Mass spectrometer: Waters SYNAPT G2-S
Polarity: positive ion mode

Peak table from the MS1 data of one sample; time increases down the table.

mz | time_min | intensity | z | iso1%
187.126 | 14.06 | 3.3e2 | - | -
206.036 | 14.12 | 1.2e3 | - | -
343.295 | 14.12 | 9.2e2 | - | -
103.075 | 14.12 | 5.6e2 | - | -
180.102 | 14.12 | 5.6e2 | - | -
385.063 | 14.12 | 3.7e2 | - | -
157.961 | 14.20 | 1.1e3 | - | -
133.097 | 14.20 | 1.0e3 | - | -
358.305 | 14.20 | 8.3e2 | - | -
251.045 | 14.20 | 7.0e2 | - | -
258.916 | 14.20 | 6.6e2 | - | -
198.918 | 14.20 | 6.5e2 | - | -
354.284 | 14.20 | 6.3e2 | - | -
283.011 | 14.20 | 6.2e2 | - | -
722.498 | 14.20 | 5.7e2 | - | -
384.061 | 14.20 | 5.5e2 | - | -
800.243 | 14.20 | 5.2e2 | - | -
157.043 | 14.20 | 4.8e2 | - | -
343.013 | 14.20 | 4.5e2 | - | -
409.059 | 14.20 | 3.9e2 | - | -
331.191 | 14.20 | 3.7e2 | - | -
359.123 | 14.26 | 1.0e3 | - | -
210.185 | 14.26 | 4.7e2 | - | -
786.597 | 14.26 | 4.5e2 | - | -
250.189 | 14.26 | 3.2e2 | - | -
299.019 | 14.34 | 1.6e3 | - | -
265.034 | 14.34 | 1.0e3 | - | -
115.087 | 14.34 | 7.1e2 | - | -
710.198 | 14.34 | 3.5e2 | - | -
279.011 | 14.40 | 1.3e3 | - | -
184.993 | 14.40 | 9.9e2 | - | -
283.174 | 14.40 | 8.3e2 | - | -
154.983 | 14.46 | 9.6e2 | - | -
195.014 | 14.46 | 7.4e2 | - | -
171.977 | 14.46 | 5.9e2 | - | -
521.095 | 14.46 | 4.8e2 | - | -
161.096 | 14.46 | 4.3e2 | - | -
477.300 | 14.46 | 4.2e2 | - | -
228.089 | 14.54 | 1.3e3 | - | -
177.112 | 14.54 | 6.5e2 | - | -
170.117 | 14.54 | 4.8e2 | - | -
714.719 | 14.60 | 1.1e3 | - | -
100.076 | 14.60 | 1.0e3 | - | -
171.054 | 14.60 | 1.0e3 | - | -
325.210 | 14.60 | 7.1e2 | - | -
346.312 | 14.60 | 5.5e2 | - | -
229.154 | 14.60 | 4.9e2 | - | -
550.340 | 14.60 | 4.8e2 | - | -
153.860 | 14.60 | 4.0e2 | - | -
136.062 | 14.60 | 4.0e2 | - | -
231.249 | 14.60 | 3.3e2 | - | -
322.215 | 14.68 | 4.1e2 | - | -
332.952 | 14.68 | 4.0e2 | - | -
128.071 | 14.68 | 2.9e2 | - | -
779.327 | 14.73 | 5.2e2 | - | -
236.164 | 14.73 | 4.7e2 | - | -
415.252 | 14.73 | 4.1e2 | - | -
139.951 | 14.73 | 4.1e2 | - | -
779.870 | 14.73 | 3.8e2 | - | -
280.097 | 14.81 | 6.2e2 | - | -
306.308 | 14.81 | 4.3e2 | - | -
281.187 | 14.81 | 4.2e2 | - | -
197.128 | 14.81 | 3.5e2 | - | -
118.065 | 14.81 | 3.3e2 | - | -
714.552 | 14.87 | 6.6e2 | - | -
290.174 | 14.87 | 4.6e2 | - | -
321.912 | 14.87 | 3.7e2 | - | -
143.014 | 14.93 | 1.5e3 | - | -
184.073 | 14.93 | 1.2e3 | - | -
158.959 | 14.93 | 1.1e3 | - | -
779.602 | 14.93 | 9.4e2 | - | -
779.513 | 14.93 | 9.2e2 | - | -
227.115 | 14.93 | 9.1e2 | - | -
401.238 | 14.93 | 7.3e2 | - | -
714.647 | 14.93 | 5.1e2 | - | -
446.135 | 14.93 | 4.9e2 | - | -
401.031 | 14.93 | 4.7e2 | - | -
166.087 | 14.93 | 3.9e2 | - | -
220.990 | 15.01 | 8.5e2 | - | -
280.191 | 15.01 | 6.5e2 | - | -
363.309 | 15.01 | 5.6e2 | - | -
178.144 | 15.01 | 4.6e2 | - | -
182.081 | 15.01 | 3.8e2 | - | -
442.755 | 15.01 | 3.3e2 | - | -
245.027 | 15.07 | 1.6e3 | - | -
307.048 | 15.07 | 1.4e3 | - | -
240.965 | 15.07 | 1.4e3 | - | -
173.989 | 15.07 | 1.2e3 | - | -
419.043 | 15.07 | 9.4e2 | - | -
343.294 | 15.07 | 7.1e2 | - | -
495.021 | 15.07 | 6.4e2 | - | -
163.988 | 15.07 | 6.2e2 | - | -
200.129 | 15.07 | 5.7e2 | - | -
537.070 | 15.07 | 4.0e2 | - | -
462.288 | 15.07 | 3.8e2 | - | -
502.247 | 15.07 | 3.5e2 | - | -
357.248 | 15.15 | 1.4e3 | - | -
445.261 | 15.15 | 6.0e2 | - | -
800.235 | 15.15 | 5.2e2 | - | -
614.184 | 15.15 | 3.8e2 | - | -
409.062 | 15.15 | 2.7e2 | - | -
257.954 | 15.15 | 2.6e2 | - | -
764.221 | 15.21 | 5.4e2 | - | -
479.048 | 15.21 | 5.1e2 | - | -
764.211 | 15.29 | 1.2e3 | - | -
371.224 | 15.29 | 6.4e2 | - | -
237.198 | 15.29 | 4.8e2 | - | -
701.403 | 15.29 | 4.5e2 | - | -
608.387 | 15.29 | 3.2e2 | - | -
227.183 | 15.35 | 1.3e3 | - | -
105.954 | 15.35 | 7.8e2 | - | -
195.113 | 15.35 | 5.6e2 | - | -
417.047 | 15.40 | 1.3e3 | - | -
212.237 | 15.40 | 7.3e2 | - | -
236.165 | 15.40 | 4.2e2 | - | -
388.393 | 15.40 | 3.8e2 | - | -
430.089 | 15.48 | 7.8e2 | - | -
819.708 | 15.48 | 4.4e2 | - | -
477.297 | 15.48 | 3.2e2 | - | -
103.956 | 15.54 | 1.5e3 | - | -
120.982 | 15.54 | 9.7e2 | - | -
144.982 | 15.54 | 8.2e2 | - | -
813.640 | 15.54 | 8.0e2 | - | -
151.862 | 15.54 | 6.6e2 | - | -
224.060 | 15.54 | 5.6e2 | - | -
283.263 | 15.54 | 5.0e2 | - | -
311.203 | 15.54 | 4.8e2 | - | -
490.051 | 15.54 | 4.7e2 | - | -
787.614 | 15.62 | 1.2e3 | 1 | 76
792.700 | 15.62 | 1.1e3 | - | -
833.732 | 15.62 | 1.0e3 | - | -
761.599 | 15.62 | 9.2e2 | - | -
785.661 | 15.62 | 8.7e2 | - | -
235.913 | 15.62 | 8.3e2 | - | -
797.653 | 15.62 | 6.6e2 | - | -
191.055 | 15.62 | 5.5e2 | - | -
345.990 | 15.62 | 5.1e2 | - | -
192.888 | 15.68 | 1.6e3 | - | -
194.886 | 15.68 | 1.5e3 | - | -
813.628 | 15.68 | 1.3e3 | 1 | 76
801.239 | 15.68 | 9.3e2 | - | -
766.691 | 15.68 | 9.0e2 | 1 | 54
754.688 | 15.68 | 8.8e2 | - | -
787.667 | 15.68 | 8.5e2 | 1 | 64
773.655 | 15.68 | 8.3e2 | - | -
191.001 | 15.68 | 7.2e2 | - | -
109.102 | 15.68 | 5.0e2 | - | -
402.980 | 15.68 | 4.9e2 | - | -
283.029 | 15.68 | 4.4e2 | - | -
783.714 | 15.76 | 1.4e3 | - | -
813.686 | 15.76 | 1.3e3 | - | -
775.619 | 15.76 | 1.2e3 | 1 | 44
252.939 | 15.76 | 8.8e2 | - | -
818.719 | 15.76 | 8.6e2 | - | -
690.197 | 15.76 | 8.6e2 | - | -
774.662 | 15.76 | 8.4e2 | - | -
601.514 | 15.76 | 7.4e2 | - | -
838.746 | 15.76 | 7.0e2 | - | -
828.640 | 15.76 | 4.8e2 | - | -
786.599 | 15.76 | 4.5e2 | - | -
324.986 | 15.82 | 1.6e3 | - | -
209.011 | 15.82 | 1.5e3 | - | -
400.983 | 15.82 | 1.5e3 | - | -
825.690 | 15.82 | 1.3e3 | - | -
799.669 | 15.82 | 1.2e3 | 1 | 53
549.485 | 15.82 | 1.2e3 | - | -
209.914 | 15.82 | 1.2e3 | - | -
523.469 | 15.82 | 1.0e3 | 1 | 45
223.063 | 15.82 | 9.4e2 | - | -
431.086 | 15.82 | 8.9e2 | - | -
787.678 | 15.82 | 7.7e2 | 1 | 71
832.740 | 15.82 | 7.4e2 | - | -
210.991 | 15.82 | 7.1e2 | - | -
401.984 | 15.82 | 7.0e2 | - | -
475.001 | 15.82 | 6.4e2 | - | -
238.181 | 15.82 | 4.9e2 | - | -
326.984 | 15.82 | 4.3e2 | - | -
827.708 | 15.88 | 1.6e3 | 1 | 50
343.014 | 15.88 | 1.3e3 | - | -
837.246 | 15.88 | 1.2e3 | - | -
841.723 | 15.88 | 1.2e3 | 1 | 47
291.994 | 15.88 | 1.1e3 | - | -
210.156 | 15.88 | 1.0e3 | - | -
504.103 | 15.88 | 7.3e2 | - | -
325.986 | 15.88 | 7.0e2 | - | -
575.499 | 15.88 | 6.8e2 | - | -
192.980 | 15.88 | 6.3e2 | - | -
832.725 | 15.88 | 5.6e2 | - | -
162.009 | 15.88 | 3.3e2 | - | -
577.514 | 15.96 | 1.4e3 | - | -
537.485 | 15.96 | 1.4e3 | - | -
821.749 | 15.96 | 8.3e2 | - | -
268.996 | 15.96 | 7.7e2 | - | -
233.914 | 15.96 | 6.9e2 | - | -
457.269 | 15.96 | 6.6e2 | - | -
565.517 | 15.96 | 6.4e2 | - | -
351.095 | 15.96 | 5.8e2 | - | -
211.912 | 16.02 | 1.2e3 | - | -
846.681 | 16.02 | 9.9e2 | - | -
344.992 | 16.02 | 8.8e2 | - | -
267.968 | 16.02 | 5.9e2 | - | -
153.859 | 16.02 | 5.5e2 | - | -
222.085 | 16.02 | 5.5e2 | - | -
535.468 | 16.02 | 3.8e2 | - | -
430.086 | 16.10 | 1.2e3 | - | -
603.532 | 16.10 | 9.0e2 | - | -
286.988 | 16.10 | 8.0e2 | - | -
208.033 | 16.10 | 7.4e2 | - | -
579.529 | 16.10 | 5.7e2 | - | -
418.033 | 16.10 | 5.7e2 | - | -
270.975 | 16.10 | 5.6e2 | - | -
269.966 | 16.10 | 4.3e2 | - | -
843.738 | 16.16 | 1.1e3 | 1 | 69
237.079 | 16.16 | 8.0e2 | - | -
307.202 | 16.16 | 7.2e2 | - | -
522.595 | 16.24 | 1.2e3 | - | -
298.046 | 16.24 | 8.8e2 | - | -
250.940 | 16.24 | 8.2e2 | - | -
269.978 | 16.24 | 5.8e2 | - | -
615.173 | 16.24 | 5.5e2 | - | -
839.230 | 16.24 | 4.7e2 | - | -
519.136 | 16.30 | 1.3e3 | - | -
751.215 | 16.30 | 1.2e3 | - | -
328.963 | 16.30 | 9.2e2 | - | -
265.019 | 16.30 | 7.4e2 | - | -
523.597 | 16.30 | 6.8e2 | - | -
765.212 | 16.30 | 3.3e2 | - | -
195.157 | 16.35 | 1.4e3 | - | -
182.190 | 16.35 | 1.3e3 | - | -
223.027 | 16.35 | 7.3e2 | - | -
803.657 | 16.35 | 6.8e2 | - | -
830.669 | 16.35 | 5.8e2 | - | -
835.596 | 16.35 | 4.4e2 | - | -
187.126 | 16.35 | 3.9e2 | - | -
614.482 | 16.35 | 3.2e2 | - | -
267.998 | 16.43 | 1.1e3 | - | -
358.012 | 16.43 | 1.1e3 | - | -
843.675 | 16.43 | 7.6e2 | - | -
282.993 | 16.43 | 7.5e2 | - | -
238.179 | 16.43 | 7.2e2 | - | -
441.319 | 16.43 | 4.4e2 | - | -
401.236 | 16.43 | 4.3e2 | - | -
167.154 | 16.43 | 4.3e2 | - | -
504.106 | 16.49 | 1.1e3 | - | -
817.655 | 16.49 | 8.6e2 | - | -
311.204 | 16.49 | 7.4e2 | - | -
848.775 | 16.49 | 7.1e2 | - | -
552.632 | 16.49 | 7.0e2 | - | -
768.710 | 16.49 | 6.2e2 | - | -
694.178 | 16.49 | 5.8e2 | - | -
248.058 | 16.49 | 5.8e2 | - | -
253.142 | 16.49 | 5.0e2 | - | -
837.222 | 16.57 | 1.6e3 | - | -
105.033 | 16.57 | 1.0e3 | - | -
577.123 | 16.57 | 9.8e2 | 1 | 30
358.067 | 16.57 | 7.6e2 | - | -
308.025 | 16.57 | 7.4e2 | - | -
787.601 | 16.57 | 6.9e2 | - | -
696.648 | 16.57 | 6.1e2 | - | -
180.102 | 16.57 | 5.4e2 | - | -
754.695 | 16.57 | 4.8e2 | - | -
109.101 | 16.57 | 4.4e2 | - | -
584.470 | 16.57 | 4.2e2 | - | -
306.217 | 16.57 | 3.8e2 | - | -
764.203 | 16.63 | 8.1e2 | 3 | 79
181.158 | 16.63 | 7.4e2 | - | -
848.751 | 16.63 | 6.7e2 | - | -
281.013 | 16.63 | 3.5e2 | - | -
761.577 | 16.63 | 3.5e2 | - | -
138.091 | 16.71 | 1.3e3 | - | -
102.091 | 16.71 | 1.2e3 | - | -
294.206 | 16.71 | 1.1e3 | - | -
195.185 | 16.71 | 1.1e3 | - | -
325.211 | 16.71 | 8.1e2 | - | -
212.164 | 16.71 | 7.3e2 | - | -
237.160 | 16.71 | 7.1e2 | - | -
305.186 | 16.71 | 4.8e2 | - | -
445.117 | 16.71 | 4.0e2 | - | -
196.171 | 16.71 | 3.2e2 | - | -
371.099 | 16.77 | 1.3e3 | - | -
600.464 | 16.77 | 8.6e2 | - | -
723.509 | 16.77 | 8.3e2 | - | -
301.004 | 16.77 | 5.5e2 | - | -
222.086 | 16.77 | 5.1e2 | - | -
198.185 | 16.77 | 4.8e2 | - | -
228.102 | 16.77 | 4.7e2 | - | -
664.452 | 16.83 | 1.3e3 | - | -
823.748 | 16.83 | 9.0e2 | - | -
273.165 | 16.83 | 7.7e2 | - | -
181.133 | 16.83 | 7.6e2 | - | -
252.195 | 16.83 | 7.2e2 | - | -
328.209 | 16.83 | 7.2e2 | - | -
520.137 | 16.83 | 6.3e2 | - | -
816.645 | 16.83 | 6.1e2 | - | -
164.107 | 16.83 | 5.3e2 | - | -
688.519 | 16.83 | 3.8e2 | - | -
210.185 | 16.91 | 1.3e3 | - | -
803.241 | 16.91 | 1.2e3 | 1 | 41
848.764 | 16.91 | 9.0e2 | - | -
149.060 | 16.91 | 9.0e2 | - | -
220.169 | 16.91 | 7.6e2 | - | -
296.293 | 16.91 | 6.7e2 | - | -
210.990 | 16.91 | 4.7e2 | - | -
714.583 | 16.91 | 4.6e2 | - | -
780.242 | 16.91 | 4.5e2 | - | -
297.216 | 16.97 | 1.1e3 | - | -
343.017 | 16.97 | 1.0e3 | - | -
489.052 | 16.97 | 8.8e2 | - | -
280.190 | 16.97 | 6.7e2 | - | -
179.118 | 16.97 | 5.4e2 | - | -
211.181 | 16.97 | 5.1e2 | - | -
284.048 | 16.97 | 5.0e2 | - | -
251.212 | 16.97 | 4.7e2 | - | -
487.510 | 16.97 | 4.4e2 | - | -
195.114 | 17.05 | 9.2e2 | - | -
267.997 | 17.05 | 9.2e2 | - | -
306.307 | 17.05 | 8.8e2 | - | -
838.765 | 17.05 | 8.0e2 | - | -
307.201 | 17.05 | 6.5e2 | - | -
782.725 | 17.05 | 6.2e2 | - | -
764.226 | 17.05 | 5.4e2 | - | -
788.604 | 17.05 | 4.8e2 | - | -
789.615 | 17.05 | 4.0e2 | - | -
209.030 | 17.05 | 3.8e2 | - | -
783.647 | 17.05 | 3.0e2 | - | -
177.112 | 17.11 | 1.0e3 | - | -
615.179 | 17.11 | 8.3e2 | - | -
845.692 | 17.11 | 7.1e2 | - | -
235.181 | 17.11 | 5.7e2 | - | -
521.135 | 17.11 | 5.3e2 | - | -
158.154 | 17.11 | 4.0e2 | - | -
838.240 | 17.19 | 1.1e3 | - | -
284.025 | 17.19 | 1.0e3 | - | -
505.103 | 17.19 | 9.2e2 | - | -
836.772 | 17.19 | 7.4e2 | - | -
224.164 | 17.19 | 6.8e2 | - | -
166.107 | 17.19 | 6.7e2 | - | -
292.190 | 17.19 | 6.3e2 | - | -
427.386 | 17.19 | 5.2e2 | - | -
319.283 | 17.19 | 4.8e2 | - | -
540.157 | 17.19 | 3.9e2 | - | -
750.518 | 17.25 | 1.4e3 | 1 | 50
323.196 | 17.25 | 1.2e3 | - | -
242.284 | 17.25 | 1.1e3 | - | -
837.250 | 17.25 | 9.8e2 | - | -
151.096 | 17.25 | 7.5e2 | - | -
173.079 | 17.25 | 6.9e2 | - | -
400.979 | 17.25 | 6.8e2 | - | -
261.196 | 17.25 | 6.2e2 | - | -
769.706 | 17.25 | 6.1e2 | - | -
847.746 | 17.25 | 4.9e2 | - | -
259.281 | 17.25 | 4.6e2 | - | -
149.096 | 17.25 | 4.4e2 | - | -
807.714 | 17.25 | 4.0e2 | - | -
320.292 | 17.25 | 3.8e2 | - | -
424.360 | 17.25 | 3.7e2 | - | -
758.561 | 17.25 | 3.7e2 | - | -
152.107 | 17.31 | 9.9e2 | - | -
309.221 | 17.31 | 8.0e2 | - | -
227.200 | 17.31 | 7.4e2 | - | -
345.990 | 17.31 | 6.4e2 | - | -
241.235 | 17.31 | 5.7e2 | - | -
584.470 | 17.31 | 5.6e2 | - | -
236.200 | 17.31 | 5.3e2 | - | -
477.295 | 17.31 | 5.2e2 | - | -
254.138 | 17.31 | 4.8e2 | - | -
570.453 | 17.31 | 4.8e2 | - | -
309.188 | 17.39 | 8.6e2 | - | -
788.618 | 17.39 | 5.0e2 | - | -
254.975 | 17.39 | 4.8e2 | - | -
206.117 | 17.45 | 1.4e3 | - | -
328.208 | 17.45 | 8.4e2 | - | -
765.212 | 17.45 | 6.5e2 | - | -
207.185 | 17.45 | 5.9e2 | - | -
118.065 | 17.45 | 5.8e2 | - | -
351.098 | 17.45 | 4.9e2 | - | -
820.723 | 17.45 | 3.9e2 | - | -
214.253 | 17.53 | 1.7e3 | - | -
175.133 | 17.53 | 7.9e2 | - | -
372.063 | 17.53 | 7.8e2 | - | -
208.032 | 17.53 | 7.4e2 | - | -
277.190 | 17.53 | 6.1e2 | - | -
822.760 | 17.53 | 5.3e2 | - | -
672.519 | 17.53 | 4.9e2 | - | -
281.185 | 17.53 | 4.9e2 | - | -
365.156 | 17.53 | 4.4e2 | - | -
391.340 | 17.53 | 4.2e2 | - | -
270.314 | 17.53 | 4.0e2 | - | -
247.180 | 17.53 | 3.9e2 | - | -
133.086 | 17.59 | 1.6e3 | - | -
224.060 | 17.59 | 8.8e2 | - | -
823.759 | 17.59 | 8.6e2 | - | -
846.758 | 17.59 | 6.5e2 | - | -
521.133 | 17.59 | 6.1e2 | - | -
468.387 | 17.59 | 5.4e2 | - | -
341.351 | 17.59 | 5.1e2 | - | -
401.984 | 17.59 | 4.8e2 | - | -
215.126 | 17.59 | 4.6e2 | - | -
147.065 | 17.59 | 4.3e2 | - | -
818.672 | 17.59 | 4.2e2 | - | -
